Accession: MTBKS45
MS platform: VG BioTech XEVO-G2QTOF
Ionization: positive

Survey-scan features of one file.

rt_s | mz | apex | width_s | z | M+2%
220 | 133.101 | 3.4e2 | 4 | - | -
220 | 326.065 | 7.7e2 | 3 | - | -
220 | 209.046 | 4.9e2 | 3 | - | -
221 | 163.039 | 4.1e2 | 1 | - | -
221 | 169.977 | 4.4e2 | 1 | - | -
221 | 443.299 | 8.0e2 | 1 | - | -
222 | 218.103 | 5.4e2 | 2 | - | -
222 | 200.095 | 3.5e2 | 2 | - | -
222 | 104.035 | 3.4e2 | 1 | - | -
222 | 158.003 | 5.2e2 | 2 | - | -
222 | 303.131 | 3.6e2 | 1 | - | -
222 | 141.960 | 7.3e2 | 6 | - | -
222 | 169.978 | 4.8e2 | 3 | - | -
224 | 367.104 | 5.0e2 | 2 | - | -
224 | 171.993 | 5.4e2 | 1 | - | -
224 | 385.109 | 5.2e2 | 1 | - | -
224 | 171.152 | 4.1e2 | 1 | - | -
224 | 159.964 | 3.8e2 | 1 | - | -
224 | 199.989 | 4.9e2 | 1 | - | -
224 | 156.967 | 3.7e2 | 2 | - | -
225 | 89.507 | 5.6e2 | 2 | - | -
225 | 171.996 | 5.1e2 | 1 | - | -
225 | 290.088 | 3.6e2 | 2 | - | -
225 | 340.160 | 4.7e2 | 2 | - | -
225 | 130.066 | 4.2e2 | 2 | - | -
225 | 376.043 | 4.2e2 | 2 | - | -
225 | 290.091 | 3.9e2 | 2 | - | -
226 | 105.019 | 3.9e2 | 1 | - | -
226 | 368.191 | 3.8e2 | 2 | - | -
226 | 361.090 | 5.4e2 | 2 | 1 | -
226 | 109.028 | 5.4e2 | 3 | - | -
226 | 182.986 | 6.0e2 | 3 | - | -
226 | 340.166 | 5.8e2 | 2 | - | -
227 | 109.031 | 5.7e2 | 1 | - | -
227 | 154.991 | 3.6e2 | 2 | - | -
227 | 235.183 | 4.4e2 | 3 | - | -
227 | 169.979 | 5.6e2 | 3 | - | -
227 | 199.988 | 3.4e2 | 1 | - | -
228 | 182.990 | 4.4e2 | 1 | - | -
228 | 169.978 | 5.6e2 | 1 | - | -
229 | 171.994 | 5.1e2 | 2 | - | -
230 | 89.508 | 5.3e2 | 2 | - | -
230 | 154.991 | 4.2e2 | 1 | - | -
230 | 90.506 | 3.4e2 | 1 | - | -
230 | 207.066 | 4.8e2 | 3 | - | -
230 | 219.102 | 5.5e2 | 3 | - | -
231 | 310.144 | 3.4e2 | 1 | - | -
231 | 96.962 | 3.9e2 | 2 | - | -
231 | 112.019 | 8.5e2 | 2 | - | -
231 | 111.985 | 3.6e2 | 1 | - | -
232 | 113.965 | 7.9e2 | 1 | - | -
232 | 207.067 | 4.8e2 | 1 | - | -
232 | 169.979 | 6.9e2 | 4 | - | -
233 | 158.002 | 4.9e2 | 2 | - | -
233 | 89.504 | 4.0e2 | 2 | - | -
234 | 184.987 | 3.6e2 | 3 | - | -
234 | 199.988 | 4.0e2 | 2 | - | -
234 | 159.965 | 3.7e2 | 1 | - | -
234 | 207.068 | 3.7e2 | 4 | - | -
235 | 207.139 | 6.6e2 | 1 | - | -
235 | 158.006 | 4.2e2 | 1 | - | -
236 | 171.993 | 5.2e2 | 4 | - | -
236 | 156.966 | 5.0e2 | 2 | - | -
236 | 279.089 | 3.4e2 | 1 | - | -
236 | 111.523 | 3.8e2 | 1 | - | -
236 | 207.064 | 3.6e2 | 2 | - | -
238 | 199.989 | 3.5e2 | 2 | - | -
238 | 171.149 | 4.4e2 | 3 | - | -
238 | 159.963 | 3.7e2 | 1 | - | -
238 | 128.951 | 8.6e2 | 10 | - | -
238 | 182.083 | 4.4e2 | 1 | - | -
239 | 182.986 | 7.6e2 | 8 | - | -
239 | 154.990 | 4.6e2 | 1 | - | -
240 | 171.996 | 3.5e2 | 1 | - | -
240 | 90.506 | 3.5e2 | 1 | - | -
241 | 184.987 | 4.9e2 | 1 | - | -
241 | 169.978 | 5.8e2 | 3 | - | -
241 | 158.003 | 5.2e2 | 8 | - | -
241 | 207.066 | 4.5e2 | 1 | - | -
241 | 503.192 | 7.4e2 | 2 | - | -
241 | 89.510 | 4.5e2 | 1 | - | -
241 | 159.961 | 3.6e2 | 2 | - | -
241 | 311.129 | 6.3e2 | 2 | - | -
241 | 358.142 | 5.3e2 | 1 | - | -
241 | 96.961 | 5.0e2 | 1 | - | -
241 | 90.505 | 3.9e2 | 1 | - | -
241 | 383.098 | 3.6e2 | 1 | - | -
242 | 112.015 | 4.5e2 | 1 | - | -
242 | 383.096 | 3.6e2 | 1 | - | -
243 | 220.107 | 4.5e2 | 2 | - | -
243 | 184.987 | 3.9e2 | 1 | - | -
243 | 360.157 | 3.8e2 | 1 | - | -
243 | 199.989 | 3.9e2 | 2 | - | -
244 | 169.978 | 5.9e2 | 1 | - | -
244 | 159.965 | 3.7e2 | 2 | - | -
244 | 156.968 | 4.0e2 | 3 | - | -
244 | 184.985 | 3.6e2 | 1 | - | -
245 | 137.987 | 3.8e2 | 2 | - | -
245 | 89.507 | 5.9e2 | 2 | - | -
245 | 207.066 | 4.5e2 | 2 | - | -
245 | 171.996 | 4.1e2 | 1 | - | -
245 | 199.986 | 4.0e2 | 1 | - | -
246 | 159.964 | 4.8e2 | 2 | - | -
246 | 199.989 | 4.5e2 | 2 | - | -
246 | 169.975 | 4.4e2 | 1 | - | -
246 | 96.961 | 3.4e2 | 1 | - | -
246 | 219.101 | 6.6e2 | 2 | - | -
246 | 207.064 | 6.1e2 | 2 | - | -
246 | 237.071 | 5.2e2 | 1 | - | -
246 | 111.984 | 3.9e2 | 1 | - | -
248 | 207.067 | 3.4e2 | 2 | - | -
248 | 156.968 | 3.8e2 | 1 | - | -
248 | 175.150 | 5.5e2 | 2 | - | -
248 | 219.103 | 5.5e2 | 3 | 1 | -
249 | 130.066 | 4.3e2 | 2 | - | -
249 | 182.191 | 8.6e2 | 2 | - | -
249 | 207.064 | 3.4e2 | 1 | - | -
249 | 184.986 | 3.8e2 | 1 | - | -
249 | 191.145 | 4.7e2 | 1 | - | -
249 | 182.986 | 8.0e2 | 7 | - | -
249 | 89.507 | 5.4e2 | 5 | - | -
249 | 373.128 | 4.2e2 | 2 | - | -
249 | 326.111 | 3.8e2 | 2 | - | -
250 | 177.055 | 7.9e2 | 3 | - | -
250 | 337.108 | 5.1e2 | 2 | - | -
250 | 209.153 | 4.0e2 | 3 | - | -
250 | 98.513 | 3.6e2 | 3 | - | -
250 | 171.994 | 6.2e2 | 3 | - | -
250 | 489.137 | 4.4e2 | 2 | - | -
250 | 343.119 | 4.0e2 | 3 | - | -
250 | 201.056 | 3.8e2 | 3 | - | -
250 | 489.149 | 4.6e2 | 2 | - | -
250 | 336.087 | 3.9e2 | 3 | - | -
250 | 137.060 | 3.5e2 | 2 | - | -
251 | 156.967 | 4.0e2 | 2 | - | -
251 | 512.203 | 5.1e2 | 2 | - | -
252 | 90.507 | 4.6e2 | 1 | - | -
252 | 279.095 | 3.4e2 | 1 | - | -
252 | 98.513 | 3.4e2 | 1 | - | -
252 | 158.004 | 5.1e2 | 2 | - | -
252 | 199.988 | 4.6e2 | 1 | - | -
253 | 183.065 | 7.8e2 | 1 | - | -
253 | 113.965 | 6.8e2 | 2 | - | -
253 | 323.993 | 7.9e2 | 1 | - | -
253 | 177.055 | 7.9e2 | 2 | - | -
253 | 96.962 | 3.9e2 | 4 | - | -
253 | 337.108 | 3.9e2 | 1 | - | -
253 | 171.151 | 3.5e2 | 1 | - | -
253 | 356.123 | 7.0e2 | 1 | 1 | -
253 | 201.055 | 4.8e2 | 1 | - | -
253 | 184.985 | 4.0e2 | 1 | - | -
253 | 169.979 | 5.0e2 | 2 | - | -
253 | 373.127 | 3.4e2 | 1 | - | -
254 | 471.131 | 3.5e2 | 2 | - | -
254 | 199.990 | 3.5e2 | 1 | - | -
254 | 227.164 | 5.7e2 | 2 | - | -
254 | 343.117 | 3.7e2 | 3 | - | -
254 | 154.990 | 4.7e2 | 1 | - | -
254 | 351.017 | 4.1e2 | 2 | - | -
254 | 231.977 | 3.9e2 | 1 | - | -
254 | 412.010 | 5.0e2 | 1 | - | -
254 | 436.034 | 5.5e2 | 1 | - | -
254 | 703.167 | 3.4e2 | 1 | - | -
254 | 436.024 | 5.0e2 | 0 | - | -
254 | 392.049 | 4.8e2 | 1 | - | -
255 | 392.044 | 8.3e2 | 2 | - | -
255 | 698.193 | 6.3e2 | 2 | - | -
255 | 737.092 | 5.8e2 | 2 | - | -
255 | 326.059 | 5.5e2 | 1 | 1 | -
255 | 574.264 | 4.9e2 | 1 | - | -
255 | 332.124 | 3.7e2 | 0 | - | -
255 | 527.101 | 8.8e2 | 1 | - | -
255 | 350.008 | 7.8e2 | 2 | - | -
255 | 355.120 | 7.3e2 | 1 | - | -
255 | 719.125 | 4.5e2 | 2 | 1 | -
255 | 223.063 | 4.2e2 | 3 | - | -
255 | 393.084 | 6.2e2 | 1 | - | -
255 | 364.074 | 5.6e2 | 3 | - | -
255 | 207.325 | 3.9e2 | 1 | - | -
255 | 736.097 | 3.4e2 | 2 | - | -
255 | 317.103 | 5.5e2 | 2 | - | -
255 | 736.086 | 5.4e2 | 3 | - | -
255 | 547.142 | 8.6e2 | 2 | - | -
255 | 326.064 | 5.7e2 | 1 | - | -
255 | 1020.215 | 4.8e2 | 1 | 1 | -
255 | 1073.167 | 3.6e2 | 1 | - | -
255 | 325.111 | 5.8e2 | 1 | - | -
255 | 193.049 | 4.8e2 | 4 | - | -
255 | 704.156 | 4.8e2 | 1 | 1 | -
255 | 276.060 | 3.8e2 | 2 | - | -
255 | 387.152 | 3.6e2 | 2 | - | -
256 | 393.078 | 6.7e2 | 1 | - | -
256 | 731.152 | 6.2e2 | 2 | - | -
256 | 1021.243 | 5.0e2 | 1 | - | -
256 | 665.133 | 4.7e2 | 1 | - | -
256 | 700.142 | 4.4e2 | 3 | 2 | -
256 | 682.181 | 3.5e2 | 1 | - | -
256 | 1416.234 | 6.5e2 | 1 | - | -
256 | 330.110 | 5.3e2 | 3 | - | -
256 | 130.968 | 4.5e2 | 1 | - | -
256 | 356.078 | 3.7e2 | 1 | - | -
256 | 531.115 | 7.8e2 | 3 | 1 | -
256 | 401.122 | 7.6e2 | 3 | - | -
256 | 1074.159 | 7.2e2 | 4 | - | -
256 | 1019.228 | 6.5e2 | 1 | 1 | -
256 | 208.038 | 3.7e2 | 1 | - | -
256 | 865.164 | 4.5e2 | 1 | 1 | -
256 | 210.075 | 4.3e2 | 2 | - | -
256 | 223.059 | 4.2e2 | 3 | - | -
256 | 677.134 | 4.0e2 | 2 | - | -
256 | 1077.147 | 4.0e2 | 1 | - | -
256 | 1416.249 | 6.0e2 | 3 | 1 | 20
256 | 650.135 | 4.7e2 | 3 | - | -
256 | 297.062 | 4.3e2 | 1 | - | -
256 | 678.143 | 3.6e2 | 3 | - | -
256 | 987.213 | 8.2e2 | 3 | - | -
256 | 119.050 | 6.4e2 | 3 | - | -
256 | 661.141 | 4.7e2 | 2 | - | -
256 | 387.145 | 3.8e2 | 1 | - | -
256 | 503.117 | 7.9e2 | 2 | 1 | -
256 | 326.060 | 6.4e2 | 4 | - | -
256 | 369.096 | 6.8e2 | 3 | 1 | -
256 | 704.148 | 5.0e2 | 1 | 1 | -
257 | 392.043 | 8.4e2 | 2 | - | -
257 | 988.207 | 6.0e2 | 3 | 1 | -
257 | 1019.221 | 5.9e2 | 1 | - | -
257 | 372.128 | 3.7e2 | 2 | - | -
257 | 385.129 | 6.8e2 | 2 | - | -
257 | 325.105 | 5.7e2 | 2 | - | -
257 | 110.019 | 5.1e2 | 1 | - | -
257 | 737.081 | 4.6e2 | 2 | - | -
257 | 514.084 | 4.2e2 | 1 | - | -
257 | 525.081 | 3.6e2 | 0 | - | -
257 | 695.147 | 4.3e2 | 2 | 1 | -
257 | 355.067 | 7.9e2 | 3 | - | -
257 | 194.057 | 4.5e2 | 5 | - | -
257 | 369.090 | 5.1e2 | 1 | - | -
257 | 724.203 | 4.7e2 | 2 | - | -
257 | 469.179 | 4.6e2 | 1 | - | -
257 | 698.194 | 3.8e2 | 1 | - | -
257 | 239.056 | 3.5e2 | 2 | - | -
257 | 373.078 | 4.1e2 | 4 | - | -
257 | 514.103 | 6.5e2 | 2 | - | -
257 | 503.116 | 4.6e2 | 1 | - | -
257 | 563.143 | 3.4e2 | 2 | - | -
257 | 401.129 | 4.0e2 | 1 | - | -
257 | 1019.241 | 5.6e2 | 2 | - | -
257 | 351.013 | 4.8e2 | 1 | - | -
257 | 527.097 | 3.9e2 | 1 | - | -
258 | 207.139 | 7.5e2 | 2 | - | -
258 | 724.197 | 4.4e2 | 1 | - | -
258 | 365.175 | 4.9e2 | 1 | - | -
258 | 1077.160 | 4.5e2 | 1 | - | -
258 | 342.092 | 5.5e2 | 1 | - | -
258 | 1074.171 | 4.5e2 | 1 | - | -
258 | 724.209 | 4.1e2 | 1 | 1 | -
258 | 436.041 | 3.8e2 | 1 | - | -
258 | 177.056 | 4.8e2 | 2 | - | -
258 | 356.072 | 4.1e2 | 1 | - | -
258 | 401.123 | 4.6e2 | 1 | - | -
258 | 182.986 | 4.3e2 | 2 | - | -
258 | 648.054 | 3.4e2 | 1 | - | -
258 | 647.066 | 7.9e2 | 1 | - | -
258 | 395.006 | 6.9e2 | 3 | - | -
258 | 412.219 | 4.5e2 | 1 | - | -
258 | 519.141 | 3.6e2 | 0 | - | -
258 | 350.010 | 8.0e2 | 3 | - | -
258 | 392.050 | 6.8e2 | 1 | - | -
258 | 154.993 | 3.4e2 | 2 | - | -
259 | 1076.153 | 4.3e2 | 0 | - | -
259 | 112.016 | 3.6e2 | 1 | - | -
259 | 275.054 | 8.1e2 | 1 | - | -
259 | 365.168 | 6.7e2 | 1 | - | -
259 | 182.988 | 3.6e2 | 1 | - | -
259 | 703.155 | 5.2e2 | 1 | - | -
259 | 141.960 | 8.1e2 | 8 | - | -
259 | 356.070 | 4.0e2 | 2 | - | -
259 | 1074.137 | 3.4e2 | 1 | - | -
259 | 435.017 | 4.8e2 | 1 | - | -
259 | 387.154 | 3.6e2 | 0 | - | -
259 | 395.008 | 8.3e2 | 1 | - | -
259 | 113.962 | 3.3e2 | 1 | - | -
259 | 436.032 | 6.6e2 | 1 | - | -
259 | 207.036 | 6.6e2 | 3 | - | -
259 | 342.088 | 5.3e2 | 2 | 1 | -
259 | 737.087 | 4.2e2 | 3 | - | -
259 | 355.067 | 7.3e2 | 3 | - | -
259 | 734.077 | 5.0e2 | 3 | - | -
259 | 647.055 | 4.9e2 | 2 | - | -
259 | 275.058 | 6.4e2 | 1 | - | -
260 | 158.004 | 5.5e2 | 1 | - | -
260 | 392.043 | 5.3e2 | 1 | - | -
260 | 128.949 | 5.0e2 | 2 | - | -
260 | 193.050 | 3.6e2 | 1 | - | -
260 | 335.097 | 3.4e2 | 1 | - | -
260 | 365.050 | 3.7e2 | 1 | - | -
260 | 191.033 | 3.6e2 | 2 | - | -
260 | 182.986 | 6.0e2 | 2 | - | -
260 | 384.122 | 4.8e2 | 3 | - | -
260 | 373.072 | 4.0e2 | 1 | - | -
260 | 183.971 | 3.4e2 | 3 | - | -
260 | 231.068 | 8.4e2 | 1 | 1 | -
260 | 736.094 | 4.0e2 | 2 | - | -
260 | 171.997 | 3.6e2 | 1 | - | -
260 | 275.053 | 8.1e2 | 2 | - | -
260 | 154.991 | 4.4e2 | 2 | - | -
260 | 327.067 | 4.0e2 | 2 | - | -
261 | 226.081 | 3.8e2 | 1 | - | -
261 | 176.047 | 7.0e2 | 1 | - | -
261 | 89.506 | 4.9e2 | 1 | - | -
261 | 395.011 | 6.3e2 | 2 | - | -
261 | 514.112 | 4.9e2 | 1 | - | -
261 | 171.993 | 3.6e2 | 2 | - | -
261 | 209.070 | 6.7e2 | 1 | - | -
261 | 737.096 | 3.8e2 | 1 | - | -
262 | 436.036 | 5.3e2 | 1 | - | -
262 | 163.040 | 5.0e2 | 1 | - | -
262 | 231.973 | 3.5e2 | 1 | - | -
262 | 338.124 | 6.3e2 | 1 | - | -
262 | 154.987 | 3.4e2 | 1 | - | -
262 | 679.137 | 5.0e2 | 2 | - | -
262 | 158.005 | 4.3e2 | 1 | - | -
262 | 231.066 | 5.4e2 | 1 | - | -
262 | 209.048 | 4.3e2 | 2 | - | -
262 | 199.991 | 3.5e2 | 2 | - | -
262 | 350.010 | 3.8e2 | 2 | - | -
262 | 355.122 | 5.6e2 | 2 | - | -
262 | 338.125 | 5.3e2 | 2 | - | -
263 | 649.129 | 8.7e2 | 2 | - | -
263 | 199.989 | 3.4e2 | 1 | - | -
263 | 194.054 | 3.3e2 | 1 | - | -
263 | 435.023 | 5.0e2 | 1 | - | -
263 | 335.063 | 4.8e2 | 1 | - | -
263 | 379.037 | 4.5e2 | 1 | - | -
263 | 231.054 | 5.8e2 | 0 | - | -
263 | 158.003 | 5.5e2 | 4 | - | -
263 | 513.102 | 7.9e2 | 1 | - | -
263 | 209.072 | 4.8e2 | 2 | - | -
263 | 177.057 | 3.4e2 | 3 | - | -
263 | 207.140 | 6.0e2 | 3 | 1 | -
263 | 159.965 | 3.7e2 | 2 | - | -
264 | 341.084 | 8.3e2 | 1 | - | -
264 | 513.109 | 5.3e2 | 1 | - | -
264 | 379.039 | 3.8e2 | 1 | - | -
264 | 169.977 | 5.3e2 | 6 | - | -
264 | 545.128 | 3.4e2 | 1 | - | -
264 | 209.049 | 3.4e2 | 1 | - | -
264 | 355.117 | 7.5e2 | 3 | - | -
264 | 224.065 | 3.6e2 | 0 | - | -
264 | 513.102 | 7.2e2 | 3 | - | -
264 | 163.039 | 4.8e2 | 2 | - | -
264 | 331.113 | 6.6e2 | 1 | - | -
264 | 679.148 | 5.9e2 | 2 | - | -
264 | 89.508 | 4.6e2 | 2 | - | -
264 | 325.109 | 4.3e2 | 1 | - | -
265 | 331.118 | 7.7e2 | 2 | 1 | -
265 | 182.986 | 5.7e2 | 8 | - | -
265 | 341.079 | 5.0e2 | 2 | 1 | -
265 | 217.110 | 3.4e2 | 1 | - | -
265 | 209.044 | 3.4e2 | 2 | - | -
265 | 224.068 | 6.5e2 | 2 | - | -
265 | 649.129 | 6.0e2 | 1 | - | -
265 | 154.993 | 3.8e2 | 1 | - | -
266 | 513.110 | 4.0e2 | 2 | 1 | -
267 | 513.096 | 4.2e2 | 1 | - | -
267 | 339.072 | 8.1e2 | 5 | - | -
267 | 513.106 | 6.3e2 | 1 | - | -
268 | 164.072 | 8.7e2 | 3 | - | -
268 | 335.161 | 7.0e2 | 2 | - | -
268 | 127.040 | 4.1e2 | 1 | - | -
268 | 171.993 | 5.0e2 | 9 | - | -
269 | 335.062 | 6.6e2 | 2 | - | -
269 | 225.079 | 4.4e2 | 1 | - | -
269 | 191.038 | 3.8e2 | 2 | - | -
269 | 89.507 | 4.9e2 | 2 | - | -
269 | 635.276 | 4.3e2 | 1 | - | -
269 | 383.118 | 4.7e2 | 1 | - | -
269 | 512.201 | 3.9e2 | 1 | - | -
269 | 152.073 | 3.8e2 | 2 | - | -
269 | 171.151 | 4.0e2 | 2 | - | -
270 | 128.951 | 7.0e2 | 2 | - | -
270 | 199.990 | 3.8e2 | 1 | - | -
270 | 331.119 | 5.0e2 | 1 | - | -
270 | 137.988 | 4.1e2 | 1 | - | -
270 | 158.004 | 5.9e2 | 3 | - | -
270 | 171.995 | 4.2e2 | 2 | - | -
270 | 154.991 | 4.3e2 | 2 | - | -
270 | 175.042 | 5.7e2 | 2 | - | -
270 | 209.155 | 5.6e2 | 2 | - | -
271 | 89.507 | 5.5e2 | 2 | - | -
271 | 171.149 | 3.9e2 | 1 | - | -
271 | 141.959 | 7.3e2 | 10 | - | -
271 | 207.138 | 6.3e2 | 1 | - | -
271 | 169.979 | 5.3e2 | 1 | - | -
271 | 111.524 | 3.7e2 | 1 | - | -
271 | 325.056 | 3.4e2 | 3 | - | -
272 | 225.074 | 3.5e2 | 1 | - | -
272 | 182.985 | 6.6e2 | 1 | - | -
272 | 169.977 | 4.4e2 | 2 | - | -
272 | 184.985 | 4.0e2 | 2 | - | -
